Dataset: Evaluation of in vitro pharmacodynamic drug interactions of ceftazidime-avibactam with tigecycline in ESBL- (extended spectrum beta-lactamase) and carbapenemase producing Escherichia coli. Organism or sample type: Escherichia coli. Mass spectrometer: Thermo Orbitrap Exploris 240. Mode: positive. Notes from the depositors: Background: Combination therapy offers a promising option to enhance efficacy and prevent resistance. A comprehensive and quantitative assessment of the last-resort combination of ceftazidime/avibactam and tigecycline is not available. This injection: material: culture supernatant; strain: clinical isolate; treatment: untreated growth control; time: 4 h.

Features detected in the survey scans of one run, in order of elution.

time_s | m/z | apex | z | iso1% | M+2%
487 | 247.1109 | 6.7e5 | 1 | 12 | -
488 | 185.0919 | 1.1e6 | 1 | 9 | 12
488 | 229.1180 | 7.6e5 | 1 | 10 | 13
488 | 447.2446 | 7.1e5 | 1 | 23 | -
488 | 424.2075 | 7.1e5 | 1 | 23 | -
488 | 463.1851 | 5.8e5 | 1 | 17 | -
489 | 187.1107 | 1.6e6 | - | - | -
489 | 359.2648 | 9.8e5 | - | - | -
489 | 385.2190 | 5.4e5 | 1 | 19 | -
489 | 295.1648 | 5.4e5 | 1 | 18 | -
490 | 150.0581 | 3.7e6 | - | - | -
490 | 258.1082 | 9.3e5 | 1 | 17 | -
490 | 281.1492 | 6.5e5 | 1 | 17 | -
490 | 328.2227 | 5.2e5 | 1 | 22 | -
491 | 269.1605 | 6.4e6 | 1 | 12 | 5
491 | 344.1812 | 5.1e6 | 1 | 15 | -
491 | 72.0806 | 4.6e6 | - | - | -
491 | 230.1497 | 3.0e6 | 1 | 9 | -
491 | 130.0497 | 2.9e6 | 1 | 6 | -
491 | 257.1493 | 2.1e6 | 1 | 13 | -
491 | 169.0970 | 1.4e6 | - | - | -
491 | 253.1181 | 1.2e6 | 1 | 14 | -
491 | 148.0603 | 1.1e6 | - | - | -
491 | 174.0871 | 1.0e6 | - | - | -
491 | 320.1812 | 9.9e5 | - | - | -
491 | 165.0544 | 9.4e5 | - | - | -
491 | 267.1084 | 8.8e5 | 1 | 13 | -
491 | 336.1585 | 8.5e5 | 1 | 19 | -
491 | 410.2031 | 8.5e5 | - | - | -
491 | 199.1075 | 8.0e5 | - | - | -
491 | 292.1288 | 7.4e5 | 1 | 19 | -
491 | 582.2872 | 7.2e5 | - | - | -
491 | 322.1393 | 6.9e5 | - | - | -
491 | 305.1128 | 6.5e5 | - | - | -
491 | 102.0548 | 6.3e5 | - | - | -
491 | 225.1232 | 6.2e5 | 1 | 13 | -
491 | 211.1439 | 5.7e5 | - | - | -
492 | 401.2867 | 1.4e6 | 1 | 22 | -
492 | 291.0972 | 1.2e6 | - | - | -
492 | 531.2764 | 1.0e6 | 1 | 21 | -
492 | 435.2710 | 5.3e5 | - | - | -
494 | 82.9447 | 5.4e6 | - | - | -
494 | 162.9975 | 3.7e6 | - | - | -
494 | 184.9795 | 2.9e6 | - | - | -
494 | 299.9594 | 1.4e6 | - | - | -
494 | 297.1892 | 1.3e6 | - | - | -
494 | 242.9380 | 1.1e6 | - | - | -
494 | 319.1711 | 8.2e5 | - | - | -
494 | 423.2686 | 7.5e5 | - | - | -
494 | 279.1312 | 5.9e5 | - | - | -
495 | 174.0135 | 5.5e6 | - | - | -
495 | 742.7602 | 6.1e5 | - | - | -
495 | 388.9414 | 5.7e5 | - | - | -
496 | 624.8462 | 5.3e6 | 1 | 11 | 33
496 | 354.8943 | 2.2e6 | - | - | -
496 | 682.8046 | 1.9e6 | 1 | 11 | 66
496 | 838.8366 | 1.8e6 | 1 | 15 | -
496 | 70.0648 | 1.8e6 | - | - | -
496 | 548.8272 | 1.7e6 | - | - | -
496 | 296.0089 | 1.3e6 | - | - | -
496 | 752.7886 | 9.5e5 | - | - | -
496 | 210.0500 | 7.0e5 | - | - | -
496 | 896.7951 | 5.8e5 | 1 | 35 | 30
497 | 702.8622 | 4.7e6 | 1 | 13 | 5
497 | 692.8334 | 4.2e6 | 1 | 11 | 38
497 | 294.9385 | 3.6e6 | 1 | 5 | -
497 | 770.8495 | 3.1e6 | 1 | 15 | 5
497 | 760.8206 | 2.9e6 | 1 | 14 | 31
497 | 828.8080 | 2.0e6 | 1 | 17 | 30
497 | 750.7918 | 1.4e6 | - | - | -
497 | 818.7792 | 1.1e6 | 1 | 23 | 53
497 | 298.0246 | 6.5e5 | - | - | -
497 | 886.7662 | 5.9e5 | 1 | 37 | 78
497 | 160.0343 | 3.7e6 | 1 | 6 | -
497 | 490.8686 | 2.8e6 | 1 | 8 | -
497 | 614.8174 | 2.3e6 | 1 | 9 | 63
497 | 176.0656 | 1.9e6 | 1 | 9 | -
497 | 162.0500 | 1.5e6 | 1 | 7 | -
497 | 312.0403 | 7.4e5 | - | - | -
497 | 194.0220 | 5.9e5 | - | - | -
498 | 72.0806 | 2.4e6 | - | - | -
498 | 64.0156 | 1.2e6 | - | - | -
498 | 284.9098 | 1.1e6 | - | - | -
499 | 489.8752 | 6.1e5 | - | - | -
500 | 70.0650 | 3.2e6 | - | - | -
500 | 546.8303 | 3.1e6 | - | - | -
500 | 478.8431 | 3.1e6 | - | - | -
500 | 480.8400 | 1.9e6 | - | - | -
500 | 672.7760 | 9.8e5 | - | - | -
500 | 674.7728 | 8.2e5 | - | - | -
501 | 410.8558 | 4.7e6 | - | - | -
501 | 412.8528 | 3.0e6 | - | - | -
501 | 342.8683 | 2.4e6 | - | - | -
501 | 470.8114 | 1.8e6 | - | - | -
501 | 536.8016 | 1.7e6 | - | - | -
501 | 344.8654 | 1.5e6 | - | - | -
501 | 538.7985 | 1.4e6 | - | - | -
501 | 604.7888 | 1.1e6 | - | - | -
501 | 596.7570 | 1.1e6 | - | - | -
501 | 606.7856 | 1.0e6 | - | - | -
501 | 664.7443 | 8.5e5 | - | - | -
501 | 327.0900 | 8.5e5 | 1 | 16 | -
501 | 594.7599 | 8.3e5 | - | - | -
501 | 274.8811 | 6.8e5 | - | - | -
501 | 662.7471 | 6.2e5 | - | - | -
501 | 472.8083 | 5.8e5 | - | - | -
501 | 732.7317 | 5.7e5 | - | - | -
502 | 400.8270 | 2.9e6 | 1 | 3 | 89
502 | 468.8143 | 1.7e6 | - | - | -
502 | 460.7826 | 1.4e6 | - | - | -
502 | 528.7698 | 1.3e6 | - | - | -
502 | 445.2506 | 1.1e6 | 1 | 17 | -
502 | 332.8395 | 1.1e6 | - | - | -
502 | 334.8367 | 1.0e6 | - | - | -
502 | 458.7855 | 9.6e5 | - | - | -
502 | 518.7410 | 9.5e5 | - | - | -
502 | 526.7728 | 9.4e5 | - | - | -
502 | 423.2686 | 8.7e5 | 1 | 18 | -
502 | 479.2349 | 8.5e5 | 1 | 18 | -
502 | 404.8211 | 7.7e5 | - | - | -
502 | 586.7282 | 7.6e5 | - | - | -
502 | 654.7155 | 7.1e5 | - | - | -
502 | 462.7797 | 6.8e5 | - | - | -
502 | 457.2529 | 6.5e5 | 1 | 27 | -
502 | 530.7670 | 6.2e5 | - | - | -
503 | 206.8937 | 2.8e6 | - | - | -
503 | 208.8907 | 2.0e6 | - | - | -
503 | 392.7953 | 2.0e6 | - | - | -
503 | 390.7983 | 1.4e6 | - | - | -
503 | 324.8078 | 1.2e6 | - | - | -
503 | 440.7251 | 1.0e6 | - | - | -
503 | 394.7923 | 9.4e5 | - | - | -
503 | 450.7539 | 9.1e5 | - | - | -
503 | 322.8108 | 8.7e5 | - | - | -
503 | 382.7665 | 8.2e5 | - | - | -
503 | 442.7220 | 7.3e5 | - | - | -
503 | 452.7508 | 7.1e5 | - | - | -
503 | 448.7569 | 6.7e5 | - | - | -
503 | 520.7380 | 6.5e5 | - | - | -
503 | 576.6994 | 6.4e5 | - | - | -
503 | 508.7123 | 6.4e5 | - | - | -
503 | 384.7636 | 5.8e5 | - | - | -
503 | 247.1083 | 5.7e5 | - | - | -
503 | 510.7093 | 5.7e5 | - | - | -
503 | 252.1317 | 5.6e5 | - | - | -
503 | 498.6835 | 5.3e5 | - | - | -
503 | 500.6806 | 5.2e5 | - | - | -
504 | 70.0650 | 3.5e6 | - | - | -
504 | 150.0581 | 2.5e6 | - | - | -
504 | 314.7790 | 1.3e6 | - | - | -
504 | 432.6933 | 1.1e6 | - | - | -
504 | 430.6963 | 1.1e6 | - | - | -
504 | 256.8205 | 1.0e6 | - | - | -
504 | 196.8649 | 9.6e5 | - | - | -
504 | 385.0486 | 9.1e5 | - | - | -
504 | 198.8620 | 8.9e5 | - | - | -
504 | 316.7760 | 8.5e5 | - | - | -
504 | 254.8235 | 7.0e5 | - | - | -
504 | 312.7820 | 6.7e5 | - | - | -
504 | 490.6518 | 5.9e5 | - | - | -
504 | 434.6903 | 5.8e5 | - | - | -
505 | 305.1080 | 2.9e6 | 1 | 11 | -
505 | 363.0667 | 7.5e5 | - | - | -
506 | 166.0860 | 4.2e6 | - | - | -
506 | 230.1497 | 3.6e6 | 1 | 11 | -
508 | 72.0806 | 4.5e6 | - | - | -
508 | 164.9203 | 1.8e6 | - | - | -
508 | 435.2710 | 9.6e5 | 1 | 23 | -
508 | 242.1497 | 9.0e5 | 1 | 20 | -
509 | 122.0810 | 6.1e6 | - | - | -
509 | 70.0650 | 5.2e6 | - | - | -
509 | 247.1083 | 8.0e5 | - | - | -
510 | 313.1244 | 1.2e6 | 1 | 15 | -
510 | 263.0976 | 9.5e5 | 1 | 10 | -
510 | 261.0456 | 1.1e6 | - | - | -
510 | 297.1893 | 8.3e5 | - | - | -
511 | 72.0806 | 5.1e6 | - | - | -
511 | 401.1769 | 9.5e5 | 1 | 18 | -
511 | 219.0714 | 9.0e5 | - | - | -
511 | 142.9384 | 7.4e5 | - | - | -
512 | 150.0581 | 4.3e6 | - | - | -
512 | 298.1370 | 3.1e6 | 1 | 12 | -
512 | 379.1949 | 2.4e6 | 1 | 16 | -
512 | 320.1189 | 9.8e5 | 1 | 16 | -
512 | 226.1548 | 6.6e5 | - | - | -
513 | 276.1551 | 3.6e6 | 1 | 14 | -
513 | 403.1755 | 1.2e6 | 1 | 19 | -
513 | 201.1232 | 1.1e6 | 1 | 13 | -
513 | 173.1283 | 1.0e6 | 1 | 10 | -
513 | 194.1021 | 8.0e5 | - | - | -
513 | 344.1813 | 7.8e5 | - | - | -
513 | 364.1976 | 6.3e5 | 1 | 17 | -
514 | 243.1337 | 6.1e6 | 1 | 14 | -
514 | 351.1660 | 9.6e5 | 1 | 17 | -
515 | 117.0738 | 2.2e6 | - | - | -
517 | 289.0904 | 1.1e6 | 1 | 17 | -
518 | 86.0963 | 6.2e6 | - | - | -
518 | 72.0806 | 5.4e6 | - | - | -
518 | 283.1261 | 3.4e6 | 1 | 12 | -
518 | 133.0316 | 1.1e6 | - | - | -
518 | 458.3331 | 7.8e5 | 1 | 31 | -
518 | 317.1816 | 6.9e5 | 1 | 20 | -
519 | 414.1980 | 1.6e6 | 1 | 18 | -
519 | 317.1104 | 1.2e6 | 1 | 11 | -
519 | 436.1798 | 5.6e5 | 1 | 26 | -
520 | 209.0894 | 7.2e5 | - | - | -
520 | 424.2074 | 6.9e5 | - | - | -
520 | 276.2107 | 5.4e5 | - | - | -
520 | 231.0713 | 5.3e5 | - | - | -
521 | 610.3185 | 5.3e5 | 1 | 29 | -
522 | 150.0581 | 4.6e6 | - | - | -
522 | 120.0806 | 1.7e6 | - | - | -
522 | 203.1388 | 6.7e5 | - | - | -
522 | 401.2868 | 4.4e6 | 1 | 19 | -
522 | 459.2556 | 8.4e5 | 1 | 21 | -
522 | 269.1499 | 8.2e5 | - | - | -
523 | 559.2957 | 8.3e5 | 1 | 27 | -
523 | 227.6547 | 7.2e5 | - | - | -
524 | 445.2289 | 8.3e5 | 1 | 26 | -
524 | 223.1552 | 6.0e5 | - | - | -
525 | 237.0902 | 3.7e6 | 1 | 8 | 4
525 | 447.2445 | 8.9e5 | 1 | 17 | -
525 | 110.0704 | 6.3e5 | - | - | -
526 | 270.1577 | 2.2e6 | 1 | 5 | -
526 | 604.2693 | 7.0e5 | 1 | 33 | -
527 | 132.0765 | 1.9e6 | - | - | -
527 | 269.1511 | 1.5e6 | - | - | -
527 | 133.1051 | 9.3e5 | - | - | -
527 | 391.2370 | 7.9e5 | - | - | -
527 | 167.0894 | 7.3e5 | - | - | -
527 | 258.1446 | 5.5e5 | - | - | -
528 | 150.0581 | 4.9e6 | - | - | -
528 | 364.1612 | 2.1e6 | 1 | 23 | -
528 | 336.1915 | 1.2e6 | 1 | 21 | -
528 | 276.1372 | 9.1e5 | 1 | 20 | -
529 | 268.1267 | 1.3e6 | 1 | 17 | -
529 | 346.1968 | 1.1e6 | 1 | 16 | -
529 | 86.0599 | 1.0e6 | - | - | -
529 | 282.1421 | 9.5e5 | - | - | -
530 | 275.2074 | 4.2e6 | - | - | -
530 | 260.1603 | 3.5e6 | 1 | 14 | -
530 | 366.1631 | 2.9e6 | 1 | 20 | -
530 | 415.1619 | 1.6e6 | 1 | 15 | -
530 | 216.1341 | 1.0e6 | - | - | -
530 | 424.2075 | 9.6e5 | 1 | 19 | -
530 | 246.1445 | 8.4e5 | - | - | -
530 | 70.0638 | 5.6e5 | - | - | -
531 | 269.1106 | 1.5e6 | 1 | 12 | -
531 | 145.0970 | 9.7e5 | - | - | -
531 | 201.1232 | 8.2e5 | - | - | -
532 | 72.0806 | 4.9e6 | - | - | -
532 | 393.1801 | 2.7e6 | 1 | 15 | -
532 | 197.0895 | 1.6e6 | - | - | -
532 | 285.1666 | 1.4e6 | 1 | 16 | -
532 | 192.0865 | 6.5e5 | - | - | -
532 | 651.3563 | 5.5e5 | - | - | -
533 | 339.1660 | 1.4e6 | 1 | 20 | -
533 | 289.1867 | 1.0e6 | - | - | -
533 | 263.1386 | 1.0e6 | 1 | 21 | -
533 | 431.2497 | 8.1e5 | 1 | 18 | -
533 | 245.1375 | 7.8e5 | - | - | -
533 | 558.2874 | 7.4e5 | - | - | -
534 | 272.1602 | 9.1e5 | - | - | -
534 | 410.1917 | 8.4e5 | - | - | -
534 | 233.1494 | 6.5e5 | - | - | -
534 | 205.1181 | 5.5e6 | 1 | 9 | -
534 | 317.1816 | 9.4e5 | 1 | 21 | -
535 | 299.1000 | 1.2e6 | - | - | -
535 | 426.2455 | 7.1e5 | - | - | -
535 | 541.3448 | 6.7e5 | 1 | 41 | -
536 | 521.2810 | 4.8e6 | 1 | 25 | -
536 | 253.1180 | 4.0e6 | 1 | 12 | -
536 | 543.2630 | 2.0e6 | 1 | 22 | -
536 | 354.1631 | 1.4e6 | - | - | -
536 | 148.0603 | 1.2e6 | - | - | -
536 | 281.1128 | 7.8e5 | - | - | -
536 | 227.1000 | 7.5e5 | - | - | -
536 | 592.3180 | 7.5e5 | - | - | -
536 | 94.0619 | 7.4e5 | - | - | -
536 | 359.2494 | 5.6e5 | - | - | -
537 | 559.3805 | 3.2e6 | 1 | 29 | -
537 | 488.2861 | 3.0e6 | 1 | 34 | -
537 | 332.1812 | 2.7e6 | 1 | 18 | -
537 | 329.1815 | 7.7e5 | - | - | -
537 | 228.1705 | 5.8e5 | - | - | -
538 | 251.1407 | 4.9e6 | 1 | 11 | -
538 | 361.2716 | 1.7e6 | - | - | -
538 | 176.0916 | 1.5e6 | - | - | -
538 | 393.2492 | 1.2e6 | - | - | -
538 | 250.1443 | 1.0e6 | - | - | -
538 | 360.2620 | 8.8e5 | - | - | -
538 | 305.1079 | 6.5e5 | - | - | -
539 | 373.2805 | 1.3e6 | 1 | 35 | -
539 | 228.4164 | 1.2e6 | - | - | -
539 | 519.2288 | 1.0e6 | - | - | -
539 | 261.0902 | 8.5e5 | - | - | -
539 | 225.1265 | 5.9e5 | - | - | -
539 | 539.2816 | 5.7e5 | - | - | -
540 | 341.1219 | 7.6e5 | - | - | -
540 | 105.0675 | 6.7e5 | - | - | -
541 | 123.0779 | 6.3e6 | - | - | -
541 | 465.2065 | 1.1e6 | - | - | -
542 | 443.2242 | 1.9e6 | - | - | -
542 | 334.1393 | 1.2e6 | - | - | -
542 | 717.5218 | 8.0e5 | - | - | -
542 | 397.2206 | 6.3e5 | - | - | -
542 | 302.1819 | 6.1e5 | - | - | -
542 | 296.0661 | 5.8e5 | - | - | -
543 | 122.0995 | 4.9e6 | - | - | -
543 | 122.0862 | 4.6e6 | - | - | -
543 | 489.2548 | 4.6e6 | 1 | 22 | -
543 | 74.0599 | 1.6e6 | - | - | -
543 | 332.3308 | 1.3e6 | - | - | -
543 | 511.2367 | 1.3e6 | - | - | -
543 | 148.0773 | 1.1e6 | - | - | -
543 | 543.2634 | 1.1e6 | - | - | -
543 | 86.0599 | 9.9e5 | - | - | -
543 | 505.2319 | 7.5e5 | - | - | -
543 | 641.3833 | 7.5e5 | - | - | -
543 | 193.1314 | 6.0e5 | - | - | -
543 | 291.0972 | 5.7e5 | - | - | -
544 | 122.0764 | 5.5e6 | - | - | -
544 | 122.0634 | 4.3e6 | - | - | -
544 | 521.2809 | 2.2e6 | - | - | -
544 | 228.4175 | 1.3e6 | - | - | -
544 | 144.0629 | 8.1e5 | - | - | -
544 | 403.2287 | 6.8e5 | - | - | -
545 | 337.1478 | 3.9e6 | 1 | 20 | -
545 | 575.3025 | 1.6e6 | 1 | 31 | -
545 | 87.0439 | 1.4e6 | - | - | -
545 | 442.2291 | 7.5e5 | - | - | -
546 | 129.0656 | 4.8e6 | - | - | -
546 | 308.1237 | 1.7e6 | - | - | -
546 | 384.1737 | 1.6e6 | 1 | 23 | -
546 | 244.1290 | 1.5e6 | - | - | -
546 | 304.2994 | 1.1e6 | 1 | 26 | -
546 | 421.2553 | 1.0e6 | - | - | -
546 | 287.1032 | 9.9e5 | - | - | -
546 | 122.0923 | 8.3e5 | - | - | -
546 | 122.0688 | 7.9e5 | - | - | -
546 | 106.0747 | 7.1e5 | - | - | -
546 | 495.2165 | 6.5e5 | - | - | -
547 | 363.1951 | 1.3e6 | - | - | -
547 | 367.1585 | 6.7e5 | - | - | -
547 | 531.2765 | 6.2e5 | - | - | -
548 | 124.0787 | 1.1e6 | - | - | -
548 | 381.1743 | 6.0e5 | - | - | -
548 | 473.2347 | 1.1e6 | - | - | -
548 | 556.2717 | 5.3e5 | - | - | -
549 | 132.0653 | 4.0e6 | - | - | -
549 | 301.1502 | 2.1e6 | 1 | 15 | -
549 | 359.1921 | 1.3e6 | - | - | -
549 | 122.1005 | 1.2e6 | - | - | -
549 | 364.1532 | 5.9e5 | - | - | -
550 | 424.2073 | 2.8e6 | 1 | 24 | -
550 | 283.1396 | 1.5e6 | 1 | 11 | -
550 | 596.3028 | 6.6e5 | - | - | -
550 | 189.0868 | 6.0e5 | - | - | -
551 | 217.1292 | 2.1e6 | - | - | -
551 | 134.0809 | 2.0e6 | - | - | -
551 | 148.0602 | 1.1e6 | - | - | -
551 | 306.1656 | 8.9e5 | - | - | -
551 | 98.0599 | 6.6e5 | - | - | -
551 | 738.3768 | 5.4e5 | - | - | -
552 | 521.2809 | 4.7e6 | 1 | 20 | -
552 | 262.1415 | 9.3e5 | - | - | -
552 | 428.2135 | 6.2e5 | - | - | -
553 | 176.1027 | 4.3e6 | 1 | 8 | -
553 | 368.2288 | 1.8e6 | 1 | 25 | -
553 | 86.0599 | 1.1e6 | - | - | -
553 | 414.1978 | 9.4e5 | - | - | -
553 | 622.3282 | 7.6e5 | 1 | 51 | -
553 | 543.2631 | 7.3e5 | - | - | -
554 | 159.0762 | 5.5e5 | - | - | -
555 | 475.2391 | 4.0e6 | 1 | 22 | -
555 | 322.1427 | 2.4e6 | 1 | 11 | -
555 | 581.2554 | 5.6e5 | 1 | 25 | -
556 | 357.1764 | 5.5e6 | 1 | 17 | -
556 | 283.1286 | 5.4e6 | 1 | 14 | -
556 | 589.3657 | 2.9e6 | 1 | 28 | 6
556 | 334.1393 | 2.2e6 | 1 | 18 | -
556 | 318.1655 | 1.6e6 | 1 | 15 | -
556 | 474.2552 | 8.0e5 | - | - | -
556 | 271.1510 | 8.0e5 | - | - | -
557 | 345.1877 | 8.8e5 | - | - | -
558 | 502.3340 | 5.2e6 | 1 | 24 | 4
558 | 239.1024 | 1.3e6 | 1 | 16 | -
558 | 455.2243 | 8.0e5 | 1 | 25 | -
559 | 403.1754 | 3.1e6 | 1 | 16 | 4
559 | 398.2394 | 9.3e5 | 1 | 26 | -
559 | 146.0809 | 6.9e5 | - | - | -
559 | 287.1169 | 6.3e5 | - | - | -
560 | 86.0963 | 6.0e6 | - | - | -
560 | 72.0806 | 4.7e6 | - | - | -
560 | 332.1812 | 2.2e6 | 1 | 16 | -
560 | 460.3124 | 1.8e6 | 1 | 17 | -
560 | 383.2033 | 9.4e5 | 1 | 22 | -
561 | 388.1509 | 2.1e6 | 1 | 20 | -
561 | 444.3175 | 1.4e6 | 1 | 25 | -
561 | 724.3723 | 8.6e5 | - | - | -
